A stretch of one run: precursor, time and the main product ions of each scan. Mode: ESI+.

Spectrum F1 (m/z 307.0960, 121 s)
123.0440 3
139.0398 100
140.0432 11
147.0430 3
151.0399 5
154.0862 3
163.0392 11
169.0484 4
181.0498 11
195.0647 3
223.0600 2
230.9156 9
247.0578 2

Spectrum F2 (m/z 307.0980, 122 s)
123.0421 2
139.0396 100
140.0437 6
151.0399 8
163.0387 11
169.0489 4
181.0488 9
195.0670 3
223.0596 3
230.9133 12

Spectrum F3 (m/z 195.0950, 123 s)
71.9519 2
72.9379 9
104.9333 3
110.0715 7
113.9638 30
114.9500 2
115.9399 4
118.9258 11
133.9485 25
134.9567 8
135.0437 9
138.0672 100
139.0703 7
152.9584 3

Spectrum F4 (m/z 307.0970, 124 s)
135.0458 3
139.0394 100
140.0429 9
147.0430 6
151.0393 9
163.0406 14
165.0170 3
169.0509 3
170.9126 2
181.0502 9
195.0682 2
223.0606 5
230.9166 16
232.9147 2
269.9641 2
289.0743 2

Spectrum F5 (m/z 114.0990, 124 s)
59.0721 37
67.0720 15
70.9563 23
72.0437 100
72.9363 31
72.9996 32
74.0027 18
81.0473 23
90.0448 18

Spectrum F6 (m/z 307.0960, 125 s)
133.0297 3
139.0392 100
140.0416 9
140.0496 4
141.0482 2
147.0437 6
150.9551 2
151.0396 6
152.0457 2
163.0403 11
169.0537 8
181.0424 3
181.0537 4
190.9996 4
195.0646 6
223.0609 3
230.9156 31
289.0680 3

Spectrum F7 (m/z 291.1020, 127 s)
123.0449 40
124.0480 3
139.0397 100
140.0439 8
147.0442 16
150.1103 4
151.0403 3
163.0407 4
165.0553 19
166.0584 2
169.0499 3
179.0717 2
181.0502 2
207.0654 14
208.0702 3
249.0746 3
273.0769 2
275.0551 3

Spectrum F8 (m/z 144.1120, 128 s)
62.0195 2
71.0496 15
79.0220 3
84.0449 23
84.0811 35
85.0473 3
85.0845 2
91.0540 4
99.0455 5
102.0126 4
103.9559 5
105.9816 6
112.0760 100
113.0788 12
114.9866 13
119.0492 10
123.9928 4
134.9195 12

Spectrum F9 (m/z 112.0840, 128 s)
69.0717 5
72.9364 37
73.9387 4
74.0090 4
78.9960 11
81.0465 10
83.0527 8
84.0448 100
84.0790 39
84.9003 4
86.0041 5
86.0598 5
86.9814 6
88.0104 10

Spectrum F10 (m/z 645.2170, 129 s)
158.0812 7
175.1084 100
176.1121 10
195.0878 29
196.0904 3
284.9518 2
301.0705 7
301.9519 3
319.0809 21
320.0834 3
471.0916 18
472.0937 4

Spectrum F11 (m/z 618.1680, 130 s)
139.0414 10
147.0776 4
148.0665 5
151.0397 19
153.0199 6
163.0394 26
175.1071 4
195.0876 9
301.0721 100
302.0764 21
303.0716 4
319.0801 71
320.0750 4
320.0926 7
321.0595 11
471.0938 94
472.0942 32
602.1542 6

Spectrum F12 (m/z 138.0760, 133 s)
69.0453 20
79.0217 4
83.0614 28
86.0036 9
94.0293 7
97.0417 3
98.9614 14
100.9564 5
107.0017 5
109.0398 12
110.0722 100
111.0558 5
111.0759 6
112.0373 4
116.0058 8
121.0301 2
122.0235 18
123.0445 22

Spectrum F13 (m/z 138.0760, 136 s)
67.9934 12
69.0452 10
77.0002 42
79.0213 10
83.0610 27
86.0033 41
95.0494 8
96.9604 17
98.9613 98
98.9851 28
100.9573 15
107.0009 33
110.0725 100
111.0723 10
116.0019 9
116.9758 10
122.0330 15
123.0412 27

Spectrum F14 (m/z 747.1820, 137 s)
123.0447 42
127.0391 46
139.0393 28
179.0345 27
263.0550 27
273.0750 18
275.0537 42
287.0555 100
288.0595 21
299.0543 25
305.0657 71
317.0648 47
409.0928 30
425.0872 70
426.0905 20
443.0967 63
444.1001 18
579.1105 22

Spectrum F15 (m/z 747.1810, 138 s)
123.0448 48
127.0396 46
139.0388 22
151.0409 19
179.0322 18
263.0561 21
273.0756 22
275.0547 45
287.0548 100
288.0575 16
299.0559 21
305.0670 79
317.0657 46
409.0873 23
425.0838 61
443.0977 49
444.1055 17
579.1108 25

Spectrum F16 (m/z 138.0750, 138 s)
58.9898 8
69.0456 17
76.9981 38
79.0237 13
83.0616 25
86.0052 57
96.9606 12
97.0421 11
97.0650 9
98.9618 98
98.9826 12
100.9574 28
107.0021 17
109.0414 11
110.0706 100
111.0457 19
116.0058 23
121.0303 15

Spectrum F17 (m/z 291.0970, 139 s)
63.9812 7
91.0526 9
123.0430 32
136.9295 6
139.0398 100
140.0443 6
147.0491 15
165.0535 24
166.9436 9
170.9152 6
207.0538 7
207.0685 9
212.9327 7
212.9434 10
214.9454 20
231.0660 7
259.0576 9
277.0711 14

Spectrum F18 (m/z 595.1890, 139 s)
355.0816 19
379.0829 24
409.0901 28
421.0909 17
427.1017 29
433.1119 15
439.1012 25
457.1124 100
458.1159 31
475.1232 29
481.1115 24
499.1207 21
511.1225 28
523.1251 22
529.1364 13
541.1355 30
559.1450 38
577.1547 36

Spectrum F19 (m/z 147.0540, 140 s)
91.0547 38
92.0579 4
119.0499 100
120.0525 11
134.9208 2

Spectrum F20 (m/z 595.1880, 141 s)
139.0409 27
147.0457 23
163.0377 24
313.0697 32
361.9692 24
367.9584 26
379.0799 30
409.0952 33
415.0997 25
427.1048 19
433.1112 84
439.0981 34
457.1115 100
458.1179 26
475.1277 35
481.1156 30
541.1350 21
559.1447 48

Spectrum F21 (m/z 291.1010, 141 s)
123.0446 44
124.0483 4
139.0396 100
140.0431 8
147.0444 16
151.0394 4
161.0601 3
163.0392 3
165.0552 23
166.0590 2
169.0504 3
179.0705 2
207.0651 14
249.0755 3
273.0765 3

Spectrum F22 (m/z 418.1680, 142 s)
139.0397 4
177.0536 5
205.0491 18
229.0496 3
250.1071 100
251.1112 14
262.1065 15
263.1114 2
274.1078 5
327.0848 9
328.0867 2
355.0794 7
400.1375 20
401.1429 5

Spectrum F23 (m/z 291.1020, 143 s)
123.0450 45
124.0481 4
139.0400 100
139.0745 5
140.0432 8
147.0450 16
151.0400 3
161.0599 2
163.0396 2
165.0555 21
166.0585 2
169.0504 3
179.0706 2
207.0657 15
249.0760 3
273.0761 3

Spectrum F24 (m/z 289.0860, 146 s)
123.0451 15
139.0399 100
140.0430 7
147.0450 5
151.0402 5
163.0388 12
165.0552 7
179.0340 2
179.0706 4
205.0509 11
207.0649 5
247.0638 2
271.0608 3

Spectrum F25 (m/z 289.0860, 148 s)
123.0450 21
139.0395 100
140.0428 8
147.0457 6
151.0395 6
163.0394 12
165.0555 10
179.0697 4
205.0500 11
206.9385 4
207.0642 5
208.9766 3
271.0589 3

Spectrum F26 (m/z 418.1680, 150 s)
139.0398 4
177.0550 4
205.0499 17
206.0529 2
217.0497 2
229.0516 4
250.1082 100
251.1113 16
262.1076 16
263.1107 3
274.1073 6
327.0861 10
355.0811 6
400.1390 20
401.1418 5

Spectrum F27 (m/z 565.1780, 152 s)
379.0811 28
391.0808 18
397.0922 14
409.0922 73
410.0957 18
427.1028 100
428.1060 28
445.1100 19
457.1116 19
469.1135 15
481.1133 37
493.1123 19
499.1237 37
511.1235 74
512.1273 23
529.1346 58
530.1378 18
547.1454 41

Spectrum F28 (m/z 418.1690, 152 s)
139.0403 3
177.0546 3
205.0502 17
250.1078 100
251.1103 14
262.1073 10
274.1063 3
327.0877 6
355.0791 3
400.1393 13
401.1399 3

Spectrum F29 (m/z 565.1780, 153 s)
325.0710 12
379.0807 23
391.0811 16
409.0916 67
410.0939 17
427.1028 100
428.1052 26
457.1105 14
475.1095 11
481.1122 34
482.1171 11
493.1132 13
499.1240 34
511.1244 66
512.1263 20
529.1345 45
530.1383 14
547.1436 33

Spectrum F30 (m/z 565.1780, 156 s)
379.0811 47
397.0921 72
409.0920 86
415.1007 28
427.1008 81
445.1119 61
451.0976 33
457.1103 68
469.1143 83
481.1132 59
493.1124 54
499.1213 66
511.1239 100
512.1264 34
529.1321 99
530.1347 38
547.1437 77
548.1474 33

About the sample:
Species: Camellia sinensis
Sample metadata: material: green tea
Study: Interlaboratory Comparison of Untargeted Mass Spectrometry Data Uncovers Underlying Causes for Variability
